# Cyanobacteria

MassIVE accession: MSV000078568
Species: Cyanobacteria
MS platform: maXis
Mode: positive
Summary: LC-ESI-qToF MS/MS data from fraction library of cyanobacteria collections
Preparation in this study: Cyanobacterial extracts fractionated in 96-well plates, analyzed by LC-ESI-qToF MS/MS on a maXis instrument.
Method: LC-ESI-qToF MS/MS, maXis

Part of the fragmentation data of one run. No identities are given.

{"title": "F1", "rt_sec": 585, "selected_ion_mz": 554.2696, "peak_list": [[158.963,24.1],[358.283,25.0],[519.344,25.4],[543.372,38.8],[548.840,23.7],[551.359,100.0],[551.637,37.9],[551.829,41.5],[552.284,28.1],[552.372,67.0]]}

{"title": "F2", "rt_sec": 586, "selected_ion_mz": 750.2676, "peak_list": [[149.098,11.8],[219.210,10.4],[286.252,11.2],[571.234,10.2],[694.341,12.6],[695.360,10.2],[709.378,100.0],[710.385,40.2],[711.372,37.0],[712.377,20.3]]}

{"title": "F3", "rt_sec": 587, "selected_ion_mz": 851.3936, "peak_list": [[226.959,43.3],[301.085,62.4],[469.279,93.9],[494.563,41.6],[765.482,87.1],[833.534,68.0],[834.543,100.0],[847.521,66.3],[848.521,80.9],[849.521,43.3]]}

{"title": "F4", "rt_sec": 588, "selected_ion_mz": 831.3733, "peak_list": [[226.947,18.2],[239.236,22.0],[313.272,17.4],[314.276,9.3],[357.201,33.7],[497.308,100.0],[498.309,29.3],[499.309,21.7],[575.282,14.8],[829.504,28.5]]}

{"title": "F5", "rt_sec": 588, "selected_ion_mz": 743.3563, "peak_list": [[200.955,26.4],[227.173,18.4],[379.925,15.8],[385.246,16.7],[395.134,15.8],[469.922,30.8],[486.238,17.0],[487.245,45.1],[488.237,18.1],[741.478,100.0]]}

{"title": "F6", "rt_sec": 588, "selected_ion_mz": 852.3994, "peak_list": [[143.086,40.7],[494.562,49.3],[497.309,48.7],[623.329,100.0],[765.471,40.0],[833.548,44.7],[834.539,40.7],[848.513,72.7],[849.526,94.0],[850.530,44.0]]}

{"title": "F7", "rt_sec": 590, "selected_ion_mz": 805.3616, "peak_list": [[185.042,45.5],[313.276,65.5],[469.276,38.2],[497.306,42.7],[635.373,73.6],[717.419,100.0],[718.424,79.1],[759.465,78.7],[760.466,52.3],[787.502,42.7]]}

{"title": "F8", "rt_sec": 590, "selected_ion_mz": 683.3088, "peak_list": [[178.877,67.2],[197.093,82.8],[215.146,100.0],[226.944,67.2],[257.243,73.4],[293.171,71.9],[466.522,76.6],[527.812,64.1],[635.322,92.1],[679.482,71.9]]}

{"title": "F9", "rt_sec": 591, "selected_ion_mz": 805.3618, "peak_list": [[226.950,64.1],[301.090,36.6],[589.440,57.8],[591.436,41.8],[635.373,72.0],[636.367,47.4],[717.419,100.0],[718.414,51.5],[787.485,41.1],[803.479,37.3]]}

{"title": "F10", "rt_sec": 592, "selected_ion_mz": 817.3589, "peak_list": [[226.948,27.5],[277.175,34.9],[313.267,27.9],[329.248,27.5],[343.177,33.6],[349.194,42.6],[497.314,38.5],[567.280,28.3],[589.440,43.9],[815.511,100.0]]}

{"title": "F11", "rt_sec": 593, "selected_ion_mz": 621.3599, "peak_list": [[111.041,29.0],[137.059,100.0],[161.098,30.7],[181.123,29.5],[203.179,47.1],[214.166,29.5],[277.178,100.0],[278.176,30.1],[484.769,34.1],[619.392,47.7]]}

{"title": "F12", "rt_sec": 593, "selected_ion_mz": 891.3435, "peak_list": [[131.088,6.0],[371.170,6.2],[497.306,11.1],[522.597,5.4],[567.277,7.4],[568.273,6.4],[823.514,100.0],[824.519,36.8],[825.521,20.1],[845.494,8.4]]}

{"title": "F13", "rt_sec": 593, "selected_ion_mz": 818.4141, "peak_list": [[249.184,16.1],[277.178,67.1],[313.272,23.6],[349.196,55.9],[497.306,43.2],[567.275,100.0],[589.445,44.5],[590.449,34.4],[607.448,15.9],[815.512,21.5]]}

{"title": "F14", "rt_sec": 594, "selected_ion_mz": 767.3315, "peak_list": [[103.038,14.6],[129.062,14.4],[305.210,24.0],[306.217,13.8],[335.254,22.5],[489.245,100.0],[490.249,30.9],[519.291,65.4],[520.294,34.8],[765.504,16.1]]}

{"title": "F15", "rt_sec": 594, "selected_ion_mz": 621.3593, "peak_list": [[135.120,28.2],[137.059,100.0],[148.087,31.6],[161.099,29.1],[195.098,28.6],[249.184,48.6],[250.190,44.7],[277.180,69.9],[619.365,33.5],[619.394,42.2]]}

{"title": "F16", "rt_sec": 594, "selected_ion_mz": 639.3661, "peak_list": [[109.101,22.2],[137.061,49.0],[277.176,74.4],[278.186,21.7],[313.273,50.0],[351.212,31.9],[589.445,100.0],[590.449,71.6],[621.471,40.6],[622.473,20.5]]}

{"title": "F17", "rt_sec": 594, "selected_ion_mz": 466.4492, "peak_list": [[147.110,34.6],[153.092,50.4],[189.152,39.1],[215.251,35.3],[242.286,65.4],[255.037,43.6],[276.166,34.6],[463.303,100.0],[463.782,79.7],[464.780,34.6]]}

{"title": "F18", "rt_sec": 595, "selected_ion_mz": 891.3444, "peak_list": [[349.201,12.3],[371.178,11.2],[523.323,15.3],[537.294,17.5],[567.271,13.2],[823.519,100.0],[824.521,86.1],[825.526,39.8],[845.500,10.7],[845.561,12.1]]}

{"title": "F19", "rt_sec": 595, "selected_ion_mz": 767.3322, "peak_list": [[213.161,8.3],[305.209,12.8],[306.212,9.7],[335.254,11.2],[336.258,13.0],[489.244,100.0],[490.248,28.9],[519.291,88.4],[520.297,23.8],[765.505,10.0]]}

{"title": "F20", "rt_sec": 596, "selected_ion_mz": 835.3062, "peak_list": [[293.146,5.0],[489.244,20.7],[490.244,7.0],[519.290,15.5],[605.425,5.1],[767.469,100.0],[768.471,45.2],[769.468,16.3],[831.518,8.3],[832.520,7.6]]}

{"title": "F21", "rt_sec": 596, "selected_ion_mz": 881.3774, "peak_list": [[471.106,51.0],[490.212,30.0],[545.303,37.4],[623.328,30.7],[711.403,83.3],[712.420,38.5],[793.443,100.0],[794.447,59.6],[879.515,42.0],[879.572,54.1]]}

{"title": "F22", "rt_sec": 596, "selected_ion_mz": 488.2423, "peak_list": [[191.106,64.9],[226.958,51.1],[351.193,63.8],[377.207,51.1],[395.237,62.7],[433.434,85.1],[469.459,50.0],[485.292,79.8],[485.790,100.0],[486.297,63.8]]}

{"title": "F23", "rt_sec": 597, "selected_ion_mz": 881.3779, "peak_list": [[301.086,33.3],[545.310,46.1],[671.334,48.9],[673.351,40.1],[711.401,100.0],[793.448,98.6],[794.449,65.2],[795.455,38.3],[879.517,50.3],[879.578,82.6]]}

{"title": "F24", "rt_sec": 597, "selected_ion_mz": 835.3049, "peak_list": [[226.949,30.5],[489.243,17.5],[490.248,18.8],[519.290,22.3],[767.472,100.0],[768.471,53.7],[769.474,21.1],[789.447,23.3],[832.527,24.2],[833.537,41.6]]}

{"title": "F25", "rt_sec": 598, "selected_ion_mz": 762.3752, "peak_list": [[305.207,30.8],[335.255,92.4],[336.259,20.6],[467.263,21.2],[489.243,100.0],[490.235,26.8],[519.291,85.0],[520.289,20.6],[523.602,20.3],[583.434,20.1]]}

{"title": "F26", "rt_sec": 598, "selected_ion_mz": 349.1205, "peak_list": [[125.092,90.8],[178.981,64.8],[229.121,100.0],[246.863,94.4],[305.008,74.1],[314.742,72.2],[329.732,94.4],[331.255,70.4],[347.215,57.4],[347.251,64.8]]}

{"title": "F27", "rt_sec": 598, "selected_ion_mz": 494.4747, "peak_list": [[158.963,25.3],[226.951,100.0],[254.291,19.8],[270.322,29.4],[362.928,42.0],[425.737,20.8],[453.792,32.8],[481.411,26.3],[492.311,29.4],[492.549,48.8]]}

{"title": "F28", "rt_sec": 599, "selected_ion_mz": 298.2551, "peak_list": [[118.995,100.0],[133.085,65.5],[184.880,78.2],[211.126,78.2],[252.871,67.3],[256.271,98.2],[257.240,61.8],[280.998,76.4]]}

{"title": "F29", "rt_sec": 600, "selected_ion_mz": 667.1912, "peak_list": [[226.953,94.6],[242.010,56.2],[422.243,81.2],[503.240,80.4],[549.285,70.5],[565.271,69.6],[593.265,59.8],[615.463,65.1],[649.294,100.0],[665.494,62.5]]}

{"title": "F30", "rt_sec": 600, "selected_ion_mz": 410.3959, "peak_list": [[97.036,70.2],[143.086,93.0],[179.106,72.0],[187.061,100.0],[214.251,64.9],[217.059,64.9],[268.299,68.4],[365.139,77.2],[371.161,52.6]]}

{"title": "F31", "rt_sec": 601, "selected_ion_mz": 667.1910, "peak_list": [[151.082,46.5],[422.241,100.0],[501.225,47.8],[503.242,46.5],[521.291,45.2],[537.250,44.6],[549.285,91.7],[566.284,60.5],[567.291,89.8],[665.431,89.2]]}

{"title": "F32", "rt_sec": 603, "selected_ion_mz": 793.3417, "peak_list": [[226.948,57.1],[244.226,47.9],[495.293,48.6],[517.274,77.8],[518.276,92.9],[519.286,73.6],[727.455,49.3],[790.525,63.6],[791.527,100.0],[791.628,57.1]]}

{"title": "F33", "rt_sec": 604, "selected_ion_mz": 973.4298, "peak_list": [[185.037,56.2],[226.950,75.2],[319.097,100.0],[337.271,55.5],[363.087,93.4],[535.163,90.5],[547.237,65.7],[659.361,54.0],[717.353,75.9],[731.383,67.2]]}

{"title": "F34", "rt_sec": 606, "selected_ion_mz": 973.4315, "peak_list": [[226.950,41.2],[347.092,66.5],[363.090,82.7],[463.141,62.7],[535.160,57.4],[547.230,77.7],[659.354,100.0],[731.379,59.7],[759.408,53.2],[801.453,67.1]]}

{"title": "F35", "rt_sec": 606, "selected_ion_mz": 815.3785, "peak_list": [[187.146,10.4],[243.081,14.5],[313.271,14.5],[475.328,13.3],[497.306,100.0],[515.265,24.2],[559.288,36.1],[560.294,15.1],[653.474,19.0],[720.881,10.8]]}

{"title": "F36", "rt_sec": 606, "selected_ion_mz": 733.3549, "peak_list": [[131.084,13.0],[145.098,14.4],[223.146,21.0],[241.156,27.9],[313.271,100.0],[314.276,35.7],[315.200,12.6],[571.436,25.4],[572.435,25.0],[573.443,12.8]]}

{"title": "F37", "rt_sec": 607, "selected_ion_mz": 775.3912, "peak_list": [[223.142,14.4],[239.233,15.1],[283.204,24.4],[313.271,100.0],[314.279,34.9],[357.241,17.2],[475.323,31.5],[476.328,21.7],[613.478,67.5],[773.518,27.3]]}

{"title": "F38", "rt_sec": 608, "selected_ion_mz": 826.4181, "peak_list": [[313.271,37.0],[315.104,11.8],[475.325,9.7],[497.307,38.0],[703.437,24.7],[704.445,9.3],[743.475,12.2],[785.481,100.0],[786.484,15.7],[813.510,12.6]]}

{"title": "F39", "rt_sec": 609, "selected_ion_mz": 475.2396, "peak_list": [[239.236,34.5],[249.067,31.8],[305.123,24.7],[313.271,100.0],[314.277,30.1],[355.281,26.3],[361.195,32.8],[417.255,51.0],[473.196,32.4],[473.320,47.3]]}

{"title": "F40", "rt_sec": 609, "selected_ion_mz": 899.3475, "peak_list": [[299.072,45.2],[361.173,52.5],[537.296,76.0],[575.279,74.1],[576.282,43.6],[597.267,55.5],[785.475,61.3],[831.517,100.0],[832.521,48.6],[853.496,45.2]]}

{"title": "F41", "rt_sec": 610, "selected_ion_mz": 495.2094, "peak_list": [[226.949,100.0],[242.277,47.1],[270.309,41.3],[294.945,33.2],[362.918,46.5],[475.331,48.9],[492.545,82.6],[493.242,34.3],[493.358,47.1],[493.549,50.0]]}

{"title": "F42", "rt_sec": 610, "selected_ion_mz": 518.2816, "peak_list": [[249.067,12.7],[305.128,40.5],[306.131,19.0],[361.190,90.3],[362.194,23.0],[417.251,29.9],[418.256,8.4],[473.316,100.0],[474.320,48.0],[475.320,7.2]]}

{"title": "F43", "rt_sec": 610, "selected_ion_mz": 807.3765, "peak_list": [[226.951,32.8],[283.204,41.1],[313.271,100.0],[413.265,55.3],[629.477,41.1],[637.354,60.9],[679.401,33.2],[681.406,60.9],[789.512,40.3],[805.498,32.5]]}

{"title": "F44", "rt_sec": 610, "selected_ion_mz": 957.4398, "peak_list": [[313.281,39.5],[473.312,100.0],[480.543,55.8],[483.305,46.9],[483.518,44.9],[495.301,50.3],[659.348,69.4],[701.373,38.8],[815.517,46.9],[817.553,46.3]]}

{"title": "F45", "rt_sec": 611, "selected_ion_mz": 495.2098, "peak_list": [[221.132,35.5],[226.952,100.0],[247.032,34.8],[362.929,48.1],[437.231,43.6],[475.332,40.5],[492.289,47.5],[492.549,57.6],[493.228,46.8],[493.551,70.9]]}

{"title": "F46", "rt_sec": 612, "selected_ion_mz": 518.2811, "peak_list": [[270.318,16.5],[305.130,26.9],[306.135,23.2],[361.191,68.1],[362.198,11.7],[417.253,26.2],[418.257,13.8],[451.377,14.2],[473.316,100.0],[474.318,26.2]]}

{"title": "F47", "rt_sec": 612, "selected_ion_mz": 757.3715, "peak_list": [[255.154,30.0],[313.271,28.9],[497.303,31.4],[501.263,100.0],[502.264,37.5],[712.378,61.8],[713.377,36.8],[754.504,25.7],[755.460,58.9],[755.488,36.8]]}

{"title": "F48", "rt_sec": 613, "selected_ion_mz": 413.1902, "peak_list": [[109.072,44.9],[142.039,44.9],[158.963,56.1],[228.994,43.9],[245.045,43.9],[255.058,44.9],[263.112,48.6],[288.987,43.9],[340.086,49.5],[410.361,100.0]]}

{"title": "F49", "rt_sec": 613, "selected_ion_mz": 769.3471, "peak_list": [[215.088,20.4],[243.027,22.4],[307.141,37.7],[313.191,55.2],[491.129,100.0],[492.135,63.7],[519.152,45.6],[520.158,23.4],[611.303,40.9],[613.320,18.8]]}

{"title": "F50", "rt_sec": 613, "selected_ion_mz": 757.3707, "peak_list": [[136.087,24.9],[212.036,21.1],[313.188,35.0],[401.128,21.1],[497.172,39.1],[501.132,100.0],[502.140,24.2],[711.184,22.8],[712.186,46.4],[755.254,33.9]]}

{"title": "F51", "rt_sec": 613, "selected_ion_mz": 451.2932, "peak_list": [[89.894,30.6],[123.080,28.7],[142.091,35.7],[393.110,28.0],[408.842,26.7],[413.158,100.0],[414.149,49.7],[419.132,44.6],[419.282,27.4],[449.171,53.5]]}

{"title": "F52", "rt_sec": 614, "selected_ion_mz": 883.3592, "peak_list": [[298.994,12.2],[451.254,100.0],[452.257,45.2],[453.260,17.0],[455.184,18.2],[815.312,59.9],[816.311,44.1],[817.319,13.5],[837.280,19.5],[881.304,25.5]]}

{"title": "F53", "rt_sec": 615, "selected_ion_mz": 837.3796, "peak_list": [[226.829,26.9],[363.023,26.4],[413.044,38.9],[497.040,36.9],[580.984,47.4],[769.077,22.0],[815.089,21.8],[833.090,100.0],[834.088,40.6],[835.100,21.8]]}

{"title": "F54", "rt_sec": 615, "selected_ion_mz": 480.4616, "peak_list": [[169.007,39.6],[228.144,43.4],[243.814,47.1],[254.159,50.0],[323.010,45.3],[413.036,64.1],[441.065,100.0],[442.065,46.2],[464.268,60.4],[477.075,67.9]]}

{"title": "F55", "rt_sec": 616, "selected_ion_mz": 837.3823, "peak_list": [[277.104,9.9],[363.117,25.3],[497.174,25.6],[498.178,9.5],[581.135,44.8],[582.140,16.2],[707.235,19.2],[833.308,100.0],[834.312,42.6],[835.316,10.7]]}

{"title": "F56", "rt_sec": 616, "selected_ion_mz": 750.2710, "peak_list": [[292.178,3.6],[307.142,3.6],[311.213,4.1],[587.309,4.8],[631.267,4.6],[693.164,5.0],[709.191,100.0],[710.193,66.5],[711.189,47.4],[712.192,14.5]]}

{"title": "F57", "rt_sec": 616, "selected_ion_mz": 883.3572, "peak_list": [[313.188,25.0],[363.093,19.4],[497.170,26.3],[589.291,20.1],[815.313,100.0],[816.311,71.3],[817.319,36.7],[838.280,19.9],[879.345,16.8],[881.315,57.2]]}

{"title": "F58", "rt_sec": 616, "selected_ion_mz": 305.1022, "peak_list": [[113.047,55.4],[134.933,63.1],[149.044,81.5],[185.088,66.1],[211.159,100.0],[219.939,60.0],[231.025,64.6],[279.980,76.9],[289.085,56.9],[303.030,67.7]]}

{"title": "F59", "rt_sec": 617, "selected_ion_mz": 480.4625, "peak_list": [[254.217,100.0],[275.049,48.7],[282.235,48.7],[285.030,67.5],[358.165,51.2],[387.047,73.7],[394.199,56.2],[439.089,52.5],[464.389,60.0],[478.163,52.5]]}

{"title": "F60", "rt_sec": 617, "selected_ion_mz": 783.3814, "peak_list": [[184.992,63.6],[200.981,39.2],[301.009,53.9],[373.013,66.1],[385.079,78.9],[433.216,54.5],[469.151,84.4],[471.090,53.2],[541.156,100.0],[555.171,44.7]]}

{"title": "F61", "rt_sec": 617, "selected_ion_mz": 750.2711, "peak_list": [[203.080,3.3],[299.081,3.2],[693.170,7.0],[695.162,6.1],[709.190,100.0],[710.193,48.1],[711.190,50.4],[712.193,16.2],[713.191,5.7],[736.368,3.1]]}

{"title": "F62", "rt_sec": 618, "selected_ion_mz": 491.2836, "peak_list": [[227.906,42.8],[273.724,47.6],[305.032,42.1],[431.102,35.7],[458.038,44.4],[488.042,38.9],[488.205,100.0],[488.702,40.5],[489.175,54.0],[489.210,67.5]]}

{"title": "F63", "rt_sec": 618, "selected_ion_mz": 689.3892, "peak_list": [[131.036,69.2],[201.021,72.3],[284.034,90.7],[291.879,98.5],[314.204,96.9],[333.024,69.2],[495.096,69.2],[603.329,69.2],[663.888,72.3],[685.250,100.0]]}

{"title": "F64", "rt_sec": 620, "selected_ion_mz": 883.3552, "peak_list": [[498.179,14.8],[557.134,13.0],[673.174,12.2],[813.295,35.4],[814.293,19.9],[815.311,100.0],[816.316,33.4],[818.317,14.2],[820.293,16.2],[837.288,16.8]]}

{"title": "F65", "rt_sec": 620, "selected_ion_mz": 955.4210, "peak_list": [[362.827,22.8],[592.099,35.4],[815.242,19.0],[815.315,58.2],[816.310,100.0],[817.312,26.5],[819.294,19.7],[820.304,22.5],[838.301,22.8],[953.429,31.3]]}

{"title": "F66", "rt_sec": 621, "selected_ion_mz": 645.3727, "peak_list": [[244.118,79.4],[308.073,73.5],[385.046,82.4],[441.223,86.8],[563.293,82.4],[630.456,80.9],[641.373,94.1],[643.148,100.0],[643.297,98.6],[643.713,76.5]]}

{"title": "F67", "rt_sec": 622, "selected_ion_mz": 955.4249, "peak_list": [[447.202,16.4],[497.297,23.4],[522.593,30.0],[659.362,34.5],[660.371,17.2],[815.525,92.3],[816.529,100.0],[817.529,63.4],[821.523,18.0],[951.542,18.8]]}

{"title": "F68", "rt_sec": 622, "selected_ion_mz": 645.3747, "peak_list": [[188.097,64.1],[225.156,56.5],[353.216,55.4],[442.844,53.3],[457.281,57.6],[519.239,53.3],[618.918,53.3],[625.569,55.4],[642.415,66.3],[645.373,100.0]]}

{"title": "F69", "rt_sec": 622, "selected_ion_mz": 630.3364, "peak_list": [[158.961,63.9],[188.110,56.6],[246.085,59.0],[262.116,66.4],[313.270,100.0],[362.921,68.0],[430.903,56.6],[451.342,73.0],[598.419,63.9],[599.419,65.6]]}

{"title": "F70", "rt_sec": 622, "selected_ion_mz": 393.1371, "peak_list": [[149.023,63.1],[220.056,80.0],[257.071,60.0],[335.144,66.2],[350.208,69.2],[353.156,67.7],[367.211,63.1],[373.206,58.5],[390.346,63.1],[391.280,100.0]]}

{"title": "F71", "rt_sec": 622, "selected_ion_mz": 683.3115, "peak_list": [[201.099,80.3],[243.113,80.3],[257.112,72.7],[262.269,86.3],[297.284,100.0],[403.107,75.8],[448.326,83.3],[463.278,86.3],[614.332,74.2],[644.861,74.2]]}

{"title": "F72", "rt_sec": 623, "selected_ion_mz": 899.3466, "peak_list": [[259.076,30.5],[281.062,15.1],[299.069,36.3],[301.090,14.3],[497.310,14.3],[515.315,16.7],[537.299,100.0],[538.301,30.0],[831.521,26.5],[832.521,21.2]]}

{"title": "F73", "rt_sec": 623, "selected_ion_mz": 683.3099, "peak_list": [[97.101,75.0],[159.073,71.3],[209.037,67.5],[247.085,60.0],[268.169,57.5],[287.124,63.7],[427.278,100.0],[614.371,66.3],[625.903,65.0],[681.452,78.8]]}

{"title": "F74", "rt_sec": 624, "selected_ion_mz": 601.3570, "peak_list": [[164.073,62.1],[170.104,49.5],[201.079,55.8],[259.072,57.9],[299.149,56.8],[360.289,53.7],[374.345,57.9],[475.174,49.5],[533.560,49.5],[599.323,100.0]]}

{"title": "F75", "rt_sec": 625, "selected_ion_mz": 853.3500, "peak_list": [[259.072,23.3],[299.069,22.6],[509.267,23.1],[537.302,100.0],[538.303,46.6],[539.300,24.4],[653.385,69.9],[654.386,31.2],[783.526,35.7],[805.502,35.4]]}

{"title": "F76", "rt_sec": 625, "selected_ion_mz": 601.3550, "peak_list": [[173.089,100.0],[226.973,74.3],[227.126,62.9],[240.984,74.3],[308.899,65.7],[381.265,67.2],[455.301,68.6],[473.301,81.5],[498.948,71.4],[598.513,70.0]]}

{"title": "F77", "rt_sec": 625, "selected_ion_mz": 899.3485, "peak_list": [[226.948,22.0],[259.079,26.0],[299.066,19.3],[301.211,24.4],[329.124,18.4],[497.302,30.2],[537.298,100.0],[538.303,25.1],[832.523,22.8],[896.571,16.4]]}

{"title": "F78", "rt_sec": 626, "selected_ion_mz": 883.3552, "peak_list": [[226.956,7.5],[299.069,9.4],[537.301,9.1],[674.344,7.0],[815.524,100.0],[816.530,59.9],[817.537,14.3],[837.497,8.4],[881.539,6.3],[881.582,6.3]]}

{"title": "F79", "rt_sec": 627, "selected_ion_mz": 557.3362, "peak_list": [[205.080,55.7],[226.948,100.0],[264.079,64.6],[281.899,59.5],[471.179,57.0],[554.324,64.6],[554.362,86.1],[554.858,78.5],[555.405,68.4],[557.341,64.6]]}

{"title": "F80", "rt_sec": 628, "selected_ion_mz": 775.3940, "peak_list": [[196.119,13.4],[199.146,18.2],[265.194,16.3],[283.203,39.3],[313.272,100.0],[314.274,22.1],[357.244,21.5],[613.479,45.8],[614.479,38.6],[772.486,22.7]]}

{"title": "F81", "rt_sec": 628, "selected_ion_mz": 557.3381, "peak_list": [[216.926,67.1],[218.915,68.6],[309.265,64.3],[375.203,87.2],[419.160,70.0],[439.242,78.6],[480.362,74.3],[555.301,95.7],[555.374,80.0],[555.407,100.0]]}

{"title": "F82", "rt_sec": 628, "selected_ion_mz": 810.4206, "peak_list": [[301.086,10.5],[313.271,29.5],[314.269,10.1],[497.305,100.0],[498.310,10.3],[559.284,33.1],[613.480,16.6],[614.479,11.4],[665.382,16.1],[808.557,10.3]]}

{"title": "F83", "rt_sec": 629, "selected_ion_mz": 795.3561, "peak_list": [[313.274,58.7],[314.281,34.6],[363.249,21.1],[412.317,22.7],[517.274,100.0],[518.275,27.4],[519.294,68.2],[728.448,29.4],[792.531,43.5],[793.530,23.8]]}

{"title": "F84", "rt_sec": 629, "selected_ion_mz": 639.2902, "peak_list": [[313.278,78.8],[357.233,83.3],[448.149,74.2],[570.307,100.0],[573.847,84.8],[581.346,77.2],[604.427,78.8],[636.396,74.2],[637.345,83.3],[637.414,84.8]]}

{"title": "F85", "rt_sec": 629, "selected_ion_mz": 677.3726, "peak_list": [[116.055,82.7],[182.924,100.0],[226.953,79.3],[232.974,84.5],[247.201,82.7],[325.073,89.7],[337.113,82.7],[338.936,94.8],[522.628,79.3],[673.541,100.0]]}

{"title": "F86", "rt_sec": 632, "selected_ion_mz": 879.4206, "peak_list": [[226.950,72.2],[313.268,61.1],[623.333,50.6],[793.507,93.2],[794.504,100.0],[813.514,61.7],[815.518,93.2],[861.573,93.2],[877.483,51.2],[877.583,52.5]]}

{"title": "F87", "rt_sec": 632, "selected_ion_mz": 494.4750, "peak_list": [[125.110,36.9],[158.966,39.8],[226.954,45.5],[242.283,43.8],[281.112,32.4],[362.922,33.0],[430.927,31.3],[455.319,43.2],[492.549,100.0],[492.804,30.1]]}

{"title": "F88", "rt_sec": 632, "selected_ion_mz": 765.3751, "peak_list": [[163.147,29.6],[337.268,65.6],[469.273,35.2],[489.244,100.0],[490.251,40.9],[521.309,67.2],[521.363,31.6],[522.307,27.9],[537.300,34.8],[763.462,27.9]]}

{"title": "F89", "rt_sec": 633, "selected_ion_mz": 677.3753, "peak_list": [[138.139,79.2],[190.183,73.6],[226.950,90.3],[335.178,66.7],[426.235,80.6],[440.212,69.4],[441.306,68.0],[611.384,70.8],[635.334,82.0],[675.371,100.0]]}

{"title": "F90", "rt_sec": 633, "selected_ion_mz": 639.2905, "peak_list": [[185.888,86.8],[226.947,80.9],[284.213,69.1],[387.303,79.4],[397.234,69.1],[569.315,100.0],[579.487,88.3],[607.450,73.6],[621.671,73.6],[635.464,89.7]]}

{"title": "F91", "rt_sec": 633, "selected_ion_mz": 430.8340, "peak_list": [[149.028,4.2],[158.961,9.1],[177.106,6.7],[226.951,100.0],[364.931,4.0],[385.253,4.0],[428.274,8.9],[429.170,5.6],[429.279,9.2],[429.314,15.2]]}

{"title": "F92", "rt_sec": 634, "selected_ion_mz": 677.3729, "peak_list": [[158.964,58.0],[186.089,56.8],[200.955,53.4],[226.945,100.0],[243.160,61.4],[425.212,67.1],[584.335,59.1],[609.246,55.7],[613.332,77.3],[675.440,59.1]]}

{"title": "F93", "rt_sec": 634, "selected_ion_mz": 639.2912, "peak_list": [[201.032,60.7],[226.951,100.0],[257.078,53.9],[385.187,52.8],[432.923,83.1],[504.922,57.3],[507.792,52.8],[569.307,80.9],[635.484,75.3],[637.607,57.3]]}

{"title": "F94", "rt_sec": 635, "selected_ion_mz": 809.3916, "peak_list": [[371.170,26.7],[497.304,49.6],[498.310,35.7],[569.327,51.7],[625.385,28.5],[679.424,30.3],[680.417,24.9],[721.444,100.0],[791.521,36.7],[807.506,35.2]]}

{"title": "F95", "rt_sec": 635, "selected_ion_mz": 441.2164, "peak_list": [[149.135,83.3],[163.144,79.5],[173.078,65.4],[357.146,66.7],[374.118,83.3],[406.716,67.9],[406.816,57.7],[438.237,100.0],[438.401,62.8],[439.306,89.7]]}

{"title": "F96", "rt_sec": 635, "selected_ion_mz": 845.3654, "peak_list": [[161.130,6.6],[243.079,11.2],[359.254,8.4],[543.290,100.0],[544.294,31.4],[545.294,8.9],[841.688,7.4],[843.505,9.4],[843.576,9.1],[843.701,8.2]]}

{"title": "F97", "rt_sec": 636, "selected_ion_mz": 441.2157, "peak_list": [[158.964,39.4],[161.924,46.4],[171.014,46.4],[311.159,41.0],[315.151,48.0],[316.166,49.6],[371.230,45.7],[438.229,60.6],[439.239,81.9],[439.270,100.0]]}

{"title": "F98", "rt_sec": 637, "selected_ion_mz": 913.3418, "peak_list": [[299.071,5.4],[347.197,5.1],[494.563,6.6],[543.291,21.7],[544.291,14.4],[845.518,100.0],[846.520,61.0],[847.521,19.0],[848.529,8.6],[867.497,8.2]]}

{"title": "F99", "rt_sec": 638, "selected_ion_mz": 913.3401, "peak_list": [[347.195,4.4],[543.290,16.5],[544.296,4.4],[845.517,100.0],[846.520,54.1],[847.523,22.6],[848.524,5.9],[867.506,8.5],[868.498,8.8],[910.592,4.8]]}

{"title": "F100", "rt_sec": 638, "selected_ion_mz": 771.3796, "peak_list": [[95.090,32.7],[97.066,31.2],[226.954,33.2],[297.199,42.7],[313.271,92.0],[497.303,44.7],[515.282,100.0],[589.475,35.7],[767.526,46.2],[769.436,41.2]]}
